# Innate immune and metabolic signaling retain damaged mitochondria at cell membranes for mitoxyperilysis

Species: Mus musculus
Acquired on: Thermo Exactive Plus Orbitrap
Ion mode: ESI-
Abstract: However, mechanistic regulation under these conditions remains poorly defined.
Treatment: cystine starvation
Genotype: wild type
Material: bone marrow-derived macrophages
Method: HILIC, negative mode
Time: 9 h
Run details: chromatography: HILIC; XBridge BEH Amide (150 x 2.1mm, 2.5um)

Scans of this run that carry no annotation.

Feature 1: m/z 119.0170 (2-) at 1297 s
60.9745:2; 76.9697:33; 94.9806:10
101.0065:5; 117.0014:2; 119.0171:100
137.0278:2

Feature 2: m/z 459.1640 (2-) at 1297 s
73.0292:34; 89.0243:33; 96.0091:30
101.0244:87; 153.0307:33; 179.0465:84
221.0669:44; 253.0944:100; 262.0933:30
271.1048:58

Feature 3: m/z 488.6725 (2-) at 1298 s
71.0134:37; 73.0404:17; 89.0242:21
96.0091:18; 101.0245:49; 170.0574:20
179.0465:67; 221.0669:52; 253.0941:100
271.1042:60

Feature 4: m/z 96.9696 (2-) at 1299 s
78.9588:100; 96.9696:23

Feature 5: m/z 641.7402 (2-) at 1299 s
101.0244:47; 115.0878:34; 119.0350:31
179.0465:97; 179.0563:39; 221.0670:36
295.1414:100; 313.1520:64; 383.1199:61
545.1714:63

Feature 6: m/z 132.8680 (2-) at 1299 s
71.0135:13; 72.9927:3; 89.0242:3
115.0037:30; 132.8680:100

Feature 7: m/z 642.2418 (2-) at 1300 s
96.0090:27; 101.0244:49; 115.0876:28
119.0350:25; 179.0465:85; 179.0563:31
295.1413:100; 313.1519:48; 383.1199:52
545.1716:59

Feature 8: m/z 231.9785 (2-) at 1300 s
59.0133:100; 145.0984:10; 158.1302:5
187.9889:6; 202.1199:12

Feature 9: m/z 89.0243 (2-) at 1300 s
59.0133:5; 60.4092:2; 71.0135:2
74.7247:3; 81.1281:2; 85.6594:2
89.0243:100; 94.9678:2; 96.2082:2
101.6315:3

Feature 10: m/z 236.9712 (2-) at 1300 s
59.0133:100; 79.9570:10; 133.9683:10
177.9583:7

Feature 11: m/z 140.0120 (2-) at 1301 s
78.9588:100; 140.0119:9

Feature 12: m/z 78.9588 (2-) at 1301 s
78.9588:100

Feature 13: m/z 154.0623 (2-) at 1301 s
72.0087:5; 78.9588:5; 81.0456:4
93.0457:29; 108.0569:4; 109.0409:4
110.0724:12; 136.0516:8; 137.0357:30
154.0623:100

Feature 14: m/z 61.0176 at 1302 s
60.9925:1; 61.0176:100

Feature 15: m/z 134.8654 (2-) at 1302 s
75.0084:2; 134.8655:100

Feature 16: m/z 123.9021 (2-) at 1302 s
123.9021:100; 124.0073:2

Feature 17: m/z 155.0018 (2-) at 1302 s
59.0133:6; 78.9588:43; 94.0491:11
96.9695:100; 112.6584:6; 136.9177:13
137.0553:6; 137.0608:6; 138.0392:33
172.9582:6

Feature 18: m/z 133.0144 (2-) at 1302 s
71.0135:42; 72.9927:11; 89.0243:11
115.0037:100; 133.0143:54

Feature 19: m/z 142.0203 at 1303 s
59.0133:100; 60.0166:99; 80.9630:9

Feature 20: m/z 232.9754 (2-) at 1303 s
59.0133:100; 188.9855:6

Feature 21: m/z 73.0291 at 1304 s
72.9927:5; 73.0291:100; 73.1560:1

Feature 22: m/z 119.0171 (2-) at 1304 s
60.9745:3; 76.9697:31; 94.9806:12
101.0064:4; 119.0171:100; 137.0277:2

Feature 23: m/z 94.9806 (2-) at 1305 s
76.9697:100; 94.9806:60

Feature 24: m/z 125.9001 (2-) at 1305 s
91.6332:1; 125.8999:100

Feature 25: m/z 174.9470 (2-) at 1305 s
59.0132:5; 78.9588:100; 156.9444:6
174.9472:7

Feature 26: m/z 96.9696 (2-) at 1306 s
78.9588:100; 96.9696:22

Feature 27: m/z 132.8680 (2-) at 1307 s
71.0135:9; 72.9927:2; 89.0244:2
91.6331:1; 115.0037:24; 132.8680:100

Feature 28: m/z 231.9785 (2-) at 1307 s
59.0133:100; 145.0984:6; 158.1300:4
187.9889:9; 202.1199:13

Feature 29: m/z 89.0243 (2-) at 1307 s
59.0133:12; 61.5798:2; 64.2584:3
71.3508:2; 75.4575:3; 77.4276:3
78.7615:3; 89.0243:100; 97.0917:3
106.4288:3

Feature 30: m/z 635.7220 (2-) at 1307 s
91.6333:22; 101.0244:42; 103.0514:29
113.0245:21; 119.0351:19; 179.0464:100
179.0563:34; 301.1155:32; 383.1198:49
545.1723:41

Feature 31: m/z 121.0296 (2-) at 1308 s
75.2061:2; 75.5354:2; 75.7794:2
80.2900:2; 92.0268:2; 93.0343:4
100.1037:2; 108.8656:2; 121.0296:100
126.7201:2

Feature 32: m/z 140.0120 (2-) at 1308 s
78.9588:100; 140.0120:9

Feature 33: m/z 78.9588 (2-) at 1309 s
62.9636:1; 78.9588:100

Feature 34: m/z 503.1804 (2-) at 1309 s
89.0243:26; 96.0091:29; 101.0244:46
113.0357:33; 119.0350:27; 179.0464:41
179.0561:23; 196.0729:100; 214.0836:56
221.0668:50

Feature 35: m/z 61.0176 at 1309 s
60.9926:1; 61.0176:100

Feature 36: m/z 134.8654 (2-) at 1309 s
75.0084:1; 134.8655:100

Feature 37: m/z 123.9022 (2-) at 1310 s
79.9571:1; 123.9021:100

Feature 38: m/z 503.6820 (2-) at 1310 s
89.0243:24; 96.0091:34; 101.0244:42
113.0358:30; 119.0351:27; 179.0464:36
179.0562:22; 196.0729:100; 214.0835:51
221.0668:45

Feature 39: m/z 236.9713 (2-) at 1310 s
59.0133:100; 79.9570:8; 133.9683:10
177.9582:6

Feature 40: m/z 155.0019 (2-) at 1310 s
73.0291:8; 78.9587:46; 94.0490:27
96.9696:100; 113.0608:11; 136.9177:8
138.0390:24; 146.2843:7; 169.8123:7
172.9580:10

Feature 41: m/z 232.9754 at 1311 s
59.0133:100; 188.9857:6

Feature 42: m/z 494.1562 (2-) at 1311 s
71.0135:26; 89.0243:54; 101.0244:40
113.0244:23; 119.0350:49; 161.0457:28
179.0563:100; 221.0669:79; 383.1200:40
545.1727:25

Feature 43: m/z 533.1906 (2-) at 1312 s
89.0242:24; 91.6330:33; 101.0243:30
113.0357:29; 119.0350:24; 179.0467:46
179.0554:36; 196.0727:100; 214.0836:77
221.0668:48

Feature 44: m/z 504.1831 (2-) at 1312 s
71.0135:22; 89.0243:29; 96.0091:30
101.0244:43; 113.0357:31; 119.0351:27
179.0465:38; 196.0729:100; 214.0833:47
221.0670:38

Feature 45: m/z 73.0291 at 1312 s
57.0763:1; 58.0093:1; 59.5856:1
70.2212:1; 71.2603:1; 73.0291:100

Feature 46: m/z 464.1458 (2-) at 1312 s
71.0134:66; 73.0291:66; 89.0243:89
101.0244:91; 113.0245:40; 119.0351:88
161.0456:68; 179.0563:97; 221.0667:100
383.1199:38

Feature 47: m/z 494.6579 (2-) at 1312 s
71.0135:31; 89.0244:48; 101.0244:42
113.0245:27; 119.0351:69; 131.0349:18
161.0458:38; 179.0563:100; 221.0667:79
383.1208:47

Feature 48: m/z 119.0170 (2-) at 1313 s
60.9746:3; 76.9697:36; 94.9805:12
101.0065:4; 119.0170:100

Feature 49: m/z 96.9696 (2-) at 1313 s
78.9588:100; 96.9696:22

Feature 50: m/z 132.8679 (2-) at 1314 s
71.0134:8; 72.9927:2; 89.0243:2
115.0037:19; 132.8680:100

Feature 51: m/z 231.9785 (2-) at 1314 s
59.0133:100; 145.0983:5; 187.9885:10
202.1200:6

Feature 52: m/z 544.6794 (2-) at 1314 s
100.0406:24; 179.0563:100; 221.0670:35
229.8277:24; 287.8390:22; 532.7921:21
556.3965:21; 710.9244:25; 958.5406:21
969.0978:22

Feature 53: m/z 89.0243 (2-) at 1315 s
50.2212:2; 50.3799:2; 59.0133:9
65.0929:2; 71.1148:2; 85.8990:2
89.0243:100; 97.6408:2

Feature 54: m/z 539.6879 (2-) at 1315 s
96.0091:26; 101.0244:77; 113.0246:29
119.0351:36; 179.0465:100; 179.0564:33
221.0668:26; 253.0945:95; 271.1048:77
383.1200:27

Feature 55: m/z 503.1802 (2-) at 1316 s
89.0244:25; 96.0090:26; 101.0244:39
113.0357:35; 119.0350:30; 179.0467:39
179.0559:26; 196.0729:100; 214.0835:61
221.0668:50

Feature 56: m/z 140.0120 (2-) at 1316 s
78.9588:100; 140.0120:9

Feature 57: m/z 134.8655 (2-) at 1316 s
75.0084:1; 134.8655:100

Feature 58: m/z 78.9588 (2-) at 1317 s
78.9588:100

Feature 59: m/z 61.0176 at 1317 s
61.0176:100

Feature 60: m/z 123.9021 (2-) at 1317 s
123.9021:100; 124.0076:2

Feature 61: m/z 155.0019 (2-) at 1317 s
78.9588:38; 94.0492:23; 96.9696:100
111.0759:9; 113.0608:7; 136.9179:11
137.0553:9; 137.0603:7; 138.0393:7
172.9577:8

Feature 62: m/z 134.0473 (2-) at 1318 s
72.0167:1; 73.7581:1; 92.0253:1
94.7442:1; 107.0364:8; 116.0071:1
120.9844:1; 126.7730:1; 134.0473:100
139.7600:1

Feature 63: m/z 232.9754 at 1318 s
59.0133:100; 188.9858:7

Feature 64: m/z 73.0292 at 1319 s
53.4901:1; 55.0183:1; 62.9402:1
73.0291:100

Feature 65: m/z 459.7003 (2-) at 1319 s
74.0244:42; 104.0355:75; 113.0356:70
130.0623:100; 184.1094:40; 187.0838:78
196.1094:36; 301.1267:70; 305.6404:36
362.6614:100

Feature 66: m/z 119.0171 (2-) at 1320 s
76.9697:38; 94.9806:13; 101.0065:4
119.0171:100

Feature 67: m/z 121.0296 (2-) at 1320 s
57.4769:1; 64.9841:1; 66.8181:2
83.2666:1; 91.6329:2; 93.0345:3
95.6995:2; 111.8319:2; 121.0296:100
126.7168:1

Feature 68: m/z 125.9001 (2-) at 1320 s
125.8999:100; 144.6175:1

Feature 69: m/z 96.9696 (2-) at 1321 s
78.9588:100; 96.9696:23

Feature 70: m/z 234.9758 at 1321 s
59.0133:100; 131.9728:8; 175.9626:8

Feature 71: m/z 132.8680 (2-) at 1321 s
71.0135:6; 72.9928:2; 89.0243:1
115.0037:15; 132.8680:100

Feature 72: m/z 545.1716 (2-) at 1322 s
89.0243:76; 101.0244:64; 113.0245:100
119.0350:59; 125.0245:36; 161.0456:52
179.0564:37; 221.0670:36; 383.1201:54
545.1726:23

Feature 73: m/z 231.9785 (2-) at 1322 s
59.0133:100; 187.9887:9; 202.1200:5

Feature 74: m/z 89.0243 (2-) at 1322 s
59.0132:10; 64.4294:2; 65.8875:2
69.1313:2; 70.4799:2; 72.5288:2
76.8467:2; 89.0243:100; 91.6334:13
104.4846:2

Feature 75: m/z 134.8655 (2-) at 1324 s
75.0084:1; 134.8655:100

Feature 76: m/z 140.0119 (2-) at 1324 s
78.9588:100; 140.0119:8

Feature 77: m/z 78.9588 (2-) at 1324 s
78.9588:100

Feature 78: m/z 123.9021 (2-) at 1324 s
123.9021:100; 124.0074:1

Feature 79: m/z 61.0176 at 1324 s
61.0176:100

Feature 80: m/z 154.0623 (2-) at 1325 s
72.0087:4; 78.9588:8; 81.0455:6
93.0458:30; 96.9695:4; 108.0568:6
110.0724:12; 136.0518:8; 137.0357:29
154.0623:100

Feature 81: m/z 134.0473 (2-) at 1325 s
63.0154:1; 71.8919:1; 80.2792:1
91.6338:5; 92.0255:1; 107.0364:6
116.0071:1; 126.1927:1; 134.0473:100
148.9492:1

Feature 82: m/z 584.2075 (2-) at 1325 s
89.0243:25; 96.0091:24; 101.0245:47
113.0356:40; 119.0351:28; 179.0467:45
179.0564:27; 196.0729:100; 214.0833:66
221.0666:32

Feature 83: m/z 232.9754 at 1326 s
59.0133:100; 188.9857:6

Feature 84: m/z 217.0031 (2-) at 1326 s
59.0133:100; 78.9588:5; 96.9696:11
174.9926:42; 217.0032:9

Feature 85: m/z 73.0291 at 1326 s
72.9927:2; 73.0291:100

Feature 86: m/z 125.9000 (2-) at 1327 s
91.6329:1; 125.8999:100

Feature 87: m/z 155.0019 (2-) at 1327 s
57.8059:6; 62.7078:7; 78.9587:49
96.9696:100; 101.1063:6; 101.4403:7
112.9488:6; 136.9179:13; 149.1048:8
172.9583:8

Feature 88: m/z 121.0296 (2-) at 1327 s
80.7348:1; 82.2841:1; 91.6328:2
93.0345:3; 93.2654:1; 96.4653:1
121.0296:100; 123.4914:1; 134.7104:2
137.7486:1

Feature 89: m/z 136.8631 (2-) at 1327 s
52.4259:1; 59.0132:4; 78.9587:3
89.9838:1; 92.9771:5; 93.0345:3
94.9806:3; 107.8168:1; 136.8629:100
159.1937:1

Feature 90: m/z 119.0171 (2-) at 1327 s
60.9746:2; 76.9697:44; 94.9806:13
101.0065:4; 119.0171:100

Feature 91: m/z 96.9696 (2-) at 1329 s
78.9588:100; 96.9696:23

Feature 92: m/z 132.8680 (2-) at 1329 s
71.0135:4; 72.9926:1; 115.0037:10
132.8679:100

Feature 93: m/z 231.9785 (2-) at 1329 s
59.0133:100; 187.9889:9

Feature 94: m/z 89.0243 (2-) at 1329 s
54.9253:2; 59.0132:3; 66.5937:2
71.3006:2; 79.1954:2; 85.8276:2
89.0243:100

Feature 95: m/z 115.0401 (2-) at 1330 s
59.0133:13; 71.0498:100; 97.0295:11
115.0401:54

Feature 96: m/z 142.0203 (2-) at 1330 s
59.0133:100; 60.0166:94; 80.9631:7

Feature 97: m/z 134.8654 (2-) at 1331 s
61.6611:1; 134.8654:100

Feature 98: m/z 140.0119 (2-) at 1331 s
78.9588:100; 140.0119:7

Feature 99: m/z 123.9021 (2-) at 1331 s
123.9021:100; 124.0073:1

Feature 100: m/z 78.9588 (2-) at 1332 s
78.9588:100
